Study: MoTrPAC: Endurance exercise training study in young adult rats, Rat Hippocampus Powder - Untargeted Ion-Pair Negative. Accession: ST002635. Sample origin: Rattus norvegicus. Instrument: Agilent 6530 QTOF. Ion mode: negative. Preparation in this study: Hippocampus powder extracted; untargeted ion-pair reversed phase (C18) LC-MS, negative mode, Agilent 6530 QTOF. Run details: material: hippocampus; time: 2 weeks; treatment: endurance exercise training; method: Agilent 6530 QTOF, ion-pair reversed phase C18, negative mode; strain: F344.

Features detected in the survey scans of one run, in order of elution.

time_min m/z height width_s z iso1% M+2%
10.41 388.061 2.5e3 7 - - -
10.41 730.113 2.3e3 6 1 44 -
10.41 1015.163 2.3e3 6 1 58 -
10.41 1188.441 2.2e3 5 1 52 -
10.41 749.115 2.2e3 6 1 36 -
10.41 1180.115 2.1e3 6 1 43 -
10.41 976.217 2.0e3 5 - - -
10.41 689.088 1.9e3 5 - - -
10.41 1097.169 1.8e3 5 - - -
10.41 643.080 1.6e3 6 - - -
10.41 809.034 1.5e3 8 - - -
10.41 1166.460 1.4e3 4 - - -
10.41 1094.155 1.4e3 5 1 42 -
10.41 1100.147 1.4e3 6 1 50 -
10.41 1196.110 1.4e3 6 1 39 -
10.41 1037.144 1.4e3 6 - - -
10.41 1053.202 1.3e3 4 - - -
10.41 840.389 1.2e3 5 - - -
10.41 68.495 1.1e3 7 - - -
10.41 226.036 1.1e3 8 - - -
10.41 1072.176 1.1e3 9 - - -
10.41 102.057 1.1e3 4 - - -
10.41 998.201 9.5e2 6 - - -
10.41 862.988 9.5e2 6 - - -
10.41 407.069 9.5e2 6 - - -
10.43 68.245 4.0e3 6 - - -
10.43 1158.133 3.6e3 6 1 54 -
10.43 96.010 3.2e3 5 - - -
10.43 68.161 3.1e3 6 - - -
10.43 68.079 2.8e3 7 - - -
10.43 665.061 2.5e3 6 - - -
10.43 1174.126 2.5e3 6 1 48 -
10.43 128.036 2.4e3 6 - - -
10.43 146.046 2.4e3 4 - - -
10.43 68.328 2.4e3 6 - - -
10.43 68.410 2.0e3 6 - - -
10.43 933.245 1.9e3 6 1 65 -
10.43 95.255 1.5e3 5 - - -
10.43 95.349 1.4e3 6 - - -
10.43 95.445 1.3e3 6 - - -
10.43 69.994 1.3e3 8 - - -
10.43 95.158 1.2e3 7 - - -
10.43 862.368 1.1e3 7 1 53 -
10.43 69.909 1.1e3 8 - - -
10.43 423.034 1.1e3 5 - - -
10.44 403.008 3.1e3 9 1 43 -
10.44 790.167 2.5e3 7 - - -
10.44 823.150 1.7e3 6 1 34 -
10.44 67.996 1.4e3 8 - - -
10.44 70.078 1.4e3 8 - - -
10.44 97.448 1.0e3 5 - - -
10.44 97.354 1.0e3 6 - - -
10.44 70.162 9.9e2 7 - - -
10.46 1013.175 1.9e3 7 - - -
10.48 1114.209 3.6e3 4 1 38 -
10.48 1136.192 3.2e3 3 - - -
10.49 766.157 4.4e3 4 1 33 -
10.49 743.028 1.1e3 11 - - -
10.49 1035.159 9.6e2 7 1 78 -
10.51 832.100 2.9e3 4 1 29 -
10.51 709.089 2.9e3 6 1 23 -
10.51 587.098 1.9e3 5 1 29 -
10.51 237.008 1.4e3 5 - - -
10.51 1172.160 1.2e3 4 - - -
10.52 695.282 3.2e3 6 1 33 -
10.52 693.190 1.9e3 5 - - -
10.54 830.191 3.2e3 5 1 46 -
10.54 569.027 3.1e3 7 - - -
10.54 1013.059 2.6e3 4 - - -
10.54 654.005 2.1e3 7 1 36 -
10.54 191.020 1.9e3 7 - - -
10.54 1007.042 1.6e3 7 1 48 -
10.54 1035.028 1.5e3 4 - - -
10.54 1029.023 1.1e3 7 - - -
10.54 1051.005 9.7e2 9 - - -
10.54 985.065 9.5e2 8 - - -
10.56 795.261 4.3e3 6 1 47 -
10.56 445.059 4.2e3 7 1 42 -
10.56 509.141 3.7e3 7 1 33 -
10.56 798.236 3.2e3 4 1 31 -
10.56 1081.383 2.4e3 4 1 82 -
10.56 874.150 2.2e3 6 - - -
10.56 937.148 2.2e3 6 1 66 -
10.56 515.091 2.2e3 6 - - -
10.56 877.263 2.1e3 4 1 33 -
10.56 959.132 1.6e3 4 - - -
10.56 738.984 1.2e3 4 - - -
10.56 588.034 1.0e3 7 - - -
10.57 61.989 2.7e3 9 - - -
10.57 600.067 1.9e3 6 - - -
10.57 512.116 1.8e3 6 - - -
10.57 673.148 1.2e3 4 - - -
10.57 685.045 1.1e3 5 - - -
10.59 591.145 1.4e3 6 1 35 -
10.59 410.142 1.1e3 12 - - -
10.61 760.964 9.6e2 5 - - -
10.62 1152.000 1.1e3 7 - - -
10.62 1033.984 9.7e2 14 - - -
10.62 628.943 9.5e2 9 - - -
10.64 707.968 3.0e3 6 - - -
